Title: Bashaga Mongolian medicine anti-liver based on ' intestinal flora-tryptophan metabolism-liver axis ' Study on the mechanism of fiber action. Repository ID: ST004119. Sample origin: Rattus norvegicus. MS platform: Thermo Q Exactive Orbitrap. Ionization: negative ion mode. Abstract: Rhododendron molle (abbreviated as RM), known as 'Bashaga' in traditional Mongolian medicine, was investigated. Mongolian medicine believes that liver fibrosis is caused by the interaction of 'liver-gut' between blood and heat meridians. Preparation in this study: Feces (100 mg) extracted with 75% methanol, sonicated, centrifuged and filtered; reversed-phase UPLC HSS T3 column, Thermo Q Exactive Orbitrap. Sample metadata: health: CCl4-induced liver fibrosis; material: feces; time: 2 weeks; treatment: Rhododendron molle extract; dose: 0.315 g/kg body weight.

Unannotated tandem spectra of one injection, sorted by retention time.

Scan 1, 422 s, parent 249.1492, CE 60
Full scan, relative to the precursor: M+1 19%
**> 50 %** 61.9868
**20–50 %** 57.2589, 82.0034, 88.5709, 99.8007, 165.1887, 221.6439
**5–20 %** 50.3976, 59.5309

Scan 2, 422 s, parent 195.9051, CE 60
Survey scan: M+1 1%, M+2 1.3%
**> 50 %** 103.9187, 160.8409
**5–20 %** 61.9869
**≤ 5 %** 104.9189

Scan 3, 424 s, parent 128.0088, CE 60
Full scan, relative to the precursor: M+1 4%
**> 50 %** 62.6142, 70.5707, 74.9583, 78.9380, 83.8878, 104.7020, 120.4258

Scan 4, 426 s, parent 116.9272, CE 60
**> 50 %** 99.9243
**5–20 %** 100.9245, 116.9271

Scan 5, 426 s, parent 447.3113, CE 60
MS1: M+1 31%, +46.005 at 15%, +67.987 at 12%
**> 50 %** 57.0330, 85.0644
**20–50 %** 72.9589, 125.8712, 164.1526, 263.0220, 395.6624, 408.0460

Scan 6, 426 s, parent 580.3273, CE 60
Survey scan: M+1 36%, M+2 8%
**> 50 %** 116.0492, 144.0441
**20–50 %** 146.0598
**5–20 %** 61.9869, 131.0361
**≤ 5 %** 112.9491, 201.7841, 204.2237, 371.3101, 445.3651

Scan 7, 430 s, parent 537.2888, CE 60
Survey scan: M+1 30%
**> 50 %** 96.9586
**5–20 %** 79.9557, 83.0489, 95.9508
**≤ 5 %** 80.9636, 507.2445, 521.1525, 537.2848

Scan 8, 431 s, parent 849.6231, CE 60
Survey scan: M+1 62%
**> 50 %** 83.0485, 457.3311
**20–50 %** 69.0332, 69.0665, 211.7540, 391.2830

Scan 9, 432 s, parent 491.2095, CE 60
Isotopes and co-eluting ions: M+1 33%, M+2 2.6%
**> 50 %** 99.9243, 116.9271
**20–50 %** 115.9193
**5–20 %** 61.9869, 78.9576, 100.9320
**≤ 5 %** 74.9522, 87.8725, 87.9239, 87.9434, 100.9248, 103.9188, 106.9417, 117.9271, 143.0061

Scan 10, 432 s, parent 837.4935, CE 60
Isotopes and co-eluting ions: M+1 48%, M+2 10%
**> 50 %** 87.9237, 103.9188
**20–50 %** 74.9523, 445.2050
**5–20 %** 69.0329, 106.9421, 123.9450, 181.1219, 188.9291, 223.8637, 328.3140, 343.3695, 427.1962, 712.1774
**≤ 5 %** 58.9569

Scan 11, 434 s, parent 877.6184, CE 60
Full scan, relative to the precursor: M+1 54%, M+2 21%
**> 50 %** 104.9488, 105.8621, 193.2198, 203.1313, 240.0574, 314.2867, 433.2138

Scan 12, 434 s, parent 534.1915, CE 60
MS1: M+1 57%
**> 50 %** 79.9558, 96.9586
**20–50 %** 154.1933, 155.1285, 316.9189

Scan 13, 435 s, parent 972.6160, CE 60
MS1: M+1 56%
**> 50 %** 116.0491, 144.0440
**20–50 %** 146.0600
**5–20 %** 131.0364, 162.0554, 521.1100
**≤ 5 %** 71.9453, 72.9088, 221.7433, 545.8444, 819.1448

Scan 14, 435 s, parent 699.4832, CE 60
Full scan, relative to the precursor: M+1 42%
**> 50 %** 148.9710, 198.0291, 351.9662, 423.1072, 697.7887

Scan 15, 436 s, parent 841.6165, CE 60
**> 50 %** 69.6597, 73.9149, 79.6351, 92.3392, 92.3451
**20–50 %** 60.2176, 75.2516

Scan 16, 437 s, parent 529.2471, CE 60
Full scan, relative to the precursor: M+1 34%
**> 50 %** 79.9558
**20–50 %** 96.9584
**5–20 %** 70.1023, 80.9637, 136.0519, 164.0464, 252.9276

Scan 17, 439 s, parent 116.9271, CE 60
**> 50 %** 99.9243
**5–20 %** 100.9244, 116.9271

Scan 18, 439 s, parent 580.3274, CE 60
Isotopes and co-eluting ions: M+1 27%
**> 50 %** 116.0490, 144.0441
**5–20 %** 61.9868, 309.8954, 548.7634

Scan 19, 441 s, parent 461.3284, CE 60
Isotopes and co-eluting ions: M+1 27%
**> 50 %** 92.3405
**20–50 %** 96.9588, 116.3653, 156.2780, 251.3534, 328.8988
**5–20 %** 60.3699, 88.5703, 96.3167

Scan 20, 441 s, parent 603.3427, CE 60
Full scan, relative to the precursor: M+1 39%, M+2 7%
**> 50 %** 61.9867, 92.3448
**20–50 %** 73.0392, 77.4730, 185.4217, 268.4603
**5–20 %** 75.4152, 80.7654, 87.4809, 93.8346, 163.3735, 410.6715

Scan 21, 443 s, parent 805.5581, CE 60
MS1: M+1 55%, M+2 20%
**> 50 %** 81.0300, 133.1241, 254.2854, 361.0175, 365.2038, 738.4239, 773.0281

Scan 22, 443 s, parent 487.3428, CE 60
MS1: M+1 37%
**> 50 %** 61.0862, 61.9869, 78.9522, 124.9126, 230.2471, 361.0046

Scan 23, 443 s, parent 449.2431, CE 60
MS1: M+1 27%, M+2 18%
**> 50 %** 60.1774, 68.3275, 92.3399, 92.3451, 150.4509, 181.6381, 244.0520, 283.6422
**20–50 %** 62.7398

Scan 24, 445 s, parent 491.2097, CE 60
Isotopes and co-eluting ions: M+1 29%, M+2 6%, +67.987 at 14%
**> 50 %** 103.9185
**20–50 %** 74.9522, 87.9238, 115.9195, 291.1933, 380.0734, 387.7440

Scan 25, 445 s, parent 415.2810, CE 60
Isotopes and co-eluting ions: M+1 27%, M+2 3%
**> 50 %** 87.0547, 99.0549
**20–50 %** 74.0232
**5–20 %** 293.7260

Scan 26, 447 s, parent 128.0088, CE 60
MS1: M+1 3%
**> 50 %** 64.9630, 85.9132, 117.0113

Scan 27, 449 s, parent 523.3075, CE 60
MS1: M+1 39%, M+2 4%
**> 50 %** 96.9587
**20–50 %** 79.9558
**5–20 %** 61.9870, 186.0313, 199.8832, 312.0250, 385.4074

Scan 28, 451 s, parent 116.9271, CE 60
**> 50 %** 99.9243
**5–20 %** 100.9244, 116.9271

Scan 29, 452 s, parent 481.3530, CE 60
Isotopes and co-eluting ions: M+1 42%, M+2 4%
**> 50 %** 92.3410
**20–50 %** 50.3350, 61.0350, 64.8374, 64.8727, 92.3461, 106.4928, 140.1840, 197.7413, 290.9737

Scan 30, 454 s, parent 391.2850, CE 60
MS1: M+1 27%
**> 50 %** 69.0328, 391.2828
**20–50 %** 119.0487, 327.2725, 343.2649, 345.2798, 350.4310
